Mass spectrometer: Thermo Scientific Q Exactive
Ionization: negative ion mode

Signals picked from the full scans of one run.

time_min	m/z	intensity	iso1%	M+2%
10.94	116.112	3.2e6	5	-
10.97	94.981	4.1e6	-	-
10.99	116.032	2.9e6	6	-
11.01	83.025	5.3e5	4	-
11.06	116.032	1.4e6	-	-
11.11	116.112	1.2e6	-	-
11.33	194.906	5.9e5	-	-
11.40	285.002	6.4e5	15	-
11.47	75.008	6.0e5	-	-
11.49	248.072	8.3e6	1	-
11.51	247.068	6.2e5	-	-
11.54	143.023	8.9e5	-	-
11.58	122.045	9.2e5	-	-
11.58	104.034	7.5e5	-	-
11.58	76.039	4.7e5	-	-
11.63	366.150	1.0e6	12	-
11.63	179.056	8.2e5	10	-
11.63	244.974	8.2e5	-	-
11.63	302.155	5.9e5	-	-
11.65	221.053	4.0e7	0	32
11.65	220.049	3.3e6	-	-
11.65	184.996	2.3e6	-	-
11.65	222.046	9.7e5	-	-
11.65	327.100	9.1e5	-	-
11.65	87.027	8.3e5	-	-
11.65	75.008	6.1e5	-	-
11.65	73.029	6.0e5	-	-
11.65	103.022	5.1e5	-	-
11.68	89.043	4.0e6	1	-
11.68	246.101	1.8e6	-	-
11.68	131.044	1.2e6	-	-
11.68	267.079	6.7e5	-	-
11.70	185.076	2.0e8	0	1
11.70	245.097	7.7e7	0	2
11.70	92.034	5.0e7	0	1
11.70	74.024	3.4e7	0	1
11.70	371.160	3.1e7	1	2
11.70	118.041	3.1e7	0	1
11.70	167.066	2.3e7	0	1
11.70	123.048	2.1e7	-	-
11.70	105.038	1.7e7	-	-
11.70	184.073	1.6e7	-	-
11.70	149.055	1.4e7	-	-
11.70	244.094	6.1e6	-	-
11.70	136.052	5.6e6	-	-
11.70	370.156	4.8e6	-	-
11.70	154.062	4.1e6	-	-
11.70	100.031	2.3e6	-	-
11.70	117.038	2.1e6	-	-
11.70	74.999	2.0e6	-	-
11.70	166.062	1.8e6	-	-
11.70	73.020	1.3e6	-	-
11.70	183.069	1.3e6	-	-
11.70	122.045	1.2e6	-	-
11.70	104.034	9.1e5	-	-
11.70	431.181	8.9e5	-	-
11.70	231.082	7.9e5	10	-
11.72	379.145	3.3e7	0	2
11.72	378.149	7.4e6	-	-
11.72	378.142	5.0e6	-	-
11.72	90.019	3.7e6	-	-
11.72	565.229	2.5e6	-	-
11.72	91.031	2.0e6	-	-
11.72	117.019	1.4e6	6	-
11.72	148.052	1.2e6	-	-
11.72	377.146	1.1e6	-	-
11.72	76.039	5.5e5	-	-
11.72	186.080	5.0e5	-	-
11.72	564.233	4.7e5	-	-
11.75	92.006	8.3e5	-	-
11.75	74.003	5.9e5	-	-
11.81	185.157	9.2e5	-	-
11.93	285.002	6.4e5	11	-
12.13	359.125	5.5e5	18	-
12.15	103.004	3.0e6	4	2
12.22	286.124	9.0e5	4	-
12.40	119.017	1.1e6	-	-
12.91	164.039	1.9e6	5	5
12.94	203.028	5.8e5	5	-
12.96	146.046	2.1e6	6	-
12.96	146.966	8.0e5	-	-
12.98	304.135	1.1e6	4	-
13.01	118.051	3.7e7	5	1
13.01	259.091	1.2e6	8	-
13.01	200.054	7.8e5	8	-
13.03	219.562	2.1e6	20	-
13.03	440.132	2.1e6	18	-
13.03	72.009	8.1e5	-	-
13.05	118.010	5.7e5	-	-
13.08	194.906	6.5e6	-	-
13.08	115.921	1.4e6	-	-
13.08	195.906	1.1e6	-	-
13.08	236.953	5.7e5	-	-
13.08	238.000	5.0e5	-	-
13.08	272.883	4.8e5	-	-
13.13	96.960	1.9e8	0	5
13.13	194.927	3.2e7	0	9
13.13	259.839	4.2e6	-	-
13.13	216.909	2.3e6	-	-
13.13	97.959	1.5e6	-	-
13.13	118.942	9.8e5	-	-
13.13	178.963	5.2e5	-	-
13.13	129.056	4.7e5	-	-
13.15	134.895	1.9e6	-	-
13.15	179.882	1.1e6	-	-
13.15	136.892	5.8e5	-	-
13.17	174.937	1.9e6	-	-
13.17	196.885	1.7e6	-	-
13.20	252.915	1.0e6	-	-
13.22	194.906	1.1e7	-	-
13.22	195.906	1.7e6	11	-
13.22	217.003	1.4e6	-	-
13.22	272.883	1.0e6	-	-
13.22	236.953	8.4e5	-	-
13.22	192.911	5.0e5	-	-
13.24	115.921	1.5e6	-	-
13.24	99.926	7.3e5	-	-
13.24	248.072	5.9e5	-	-
13.27	145.062	1.8e6	5	-
13.29	74.024	6.0e6	2	1
13.41	104.035	1.4e7	1	1
13.43	231.060	6.7e5	6	-
13.48	201.025	1.3e6	6	14
13.48	174.992	6.1e5	5	-
13.48	146.966	5.5e5	-	-
13.48	214.049	4.8e5	-	-
13.56	316.117	5.9e5	9	-
13.58	116.929	8.7e6	-	-
13.58	117.929	9.9e5	8	-
13.60	75.008	1.0e6	-	-
13.80	260.998	9.2e5	6	7
13.82	179.056	5.3e6	7	1
13.82	239.077	3.3e6	9	2
13.84	239.017	5.5e6	7	9
13.94	353.149	2.1e6	-	-
13.94	416.145	1.8e6	-	-
13.94	413.170	1.2e6	2	3
14.85	154.947	7.1e5	-	-
15.03	172.958	1.3e6	-	-
15.54	105.989	1.1e6	-	-
15.62	146.966	1.2e6	-	-
15.72	134.895	8.6e5	-	-
15.94	235.954	6.6e5	-	-
16.19	96.960	7.3e5	-	-
16.29	78.959	4.7e6	-	-
16.30	96.960	8.7e5	-	-
16.34	96.969	1.5e7	0	-
16.41	254.913	5.0e5	-	-
16.44	96.960	9.5e5	-	-
16.53	96.960	9.8e5	-	-
16.60	196.895	1.0e6	-	-
16.61	174.947	1.2e6	-	-
16.67	195.906	4.8e5	-	-
16.68	96.960	9.8e5	-	-
16.72	194.906	2.9e6	-	-
16.73	272.883	9.2e5	-	-
16.93	94.981	7.1e6	-	-
17.00	114.980	1.1e6	-	-
17.01	194.946	1.3e6	2	7
17.01	236.861	4.9e5	-	-
17.01	192.957	4.8e5	-	-
17.02	158.970	1.1e6	3	8
17.02	254.968	5.9e5	-	-
17.04	156.991	4.3e7	4	7
17.04	126.905	5.2e5	-	-
17.05	220.887	7.2e5	-	-
17.06	236.918	8.9e5	-	-
17.07	141.070	1.9e6	-	-
17.07	278.929	1.2e6	6	-
17.07	157.053	5.5e5	-	-
17.08	302.890	6.3e5	-	-
17.08	156.927	5.1e5	-	-
17.09	140.963	2.5e6	-	-
17.09	196.983	1.6e6	5	8
17.09	204.913	7.8e5	-	-
17.09	178.934	6.4e5	-	-
17.09	244.906	5.8e5	-	-
17.10	220.944	2.5e6	4	6
17.10	360.932	8.0e5	7	-
17.10	298.932	7.5e5	-	-
17.10	318.922	5.5e5	-	-
17.11	262.955	5.0e6	-	-
17.11	238.994	3.6e6	-	-
17.11	286.916	1.3e6	5	7
17.11	376.963	4.9e5	-	-
17.12	140.963	3.6e6	-	-
17.12	176.983	1.7e6	-	-
17.12	326.909	5.5e5	-	-
17.13	178.973	3.3e6	-	-
17.13	302.948	1.8e6	8	7
17.13	162.960	1.3e6	-	-
17.13	75.008	7.6e5	-	-
17.13	228.932	6.4e5	-	-
17.13	146.966	6.1e5	-	-
17.14	142.996	1.8e6	4	-
17.14	368.919	9.3e5	-	-
17.15	106.041	9.7e5	-	-
17.15	131.082	9.2e5	-	-
17.15	126.905	6.2e5	-	-
17.15	83.025	5.9e5	-	-
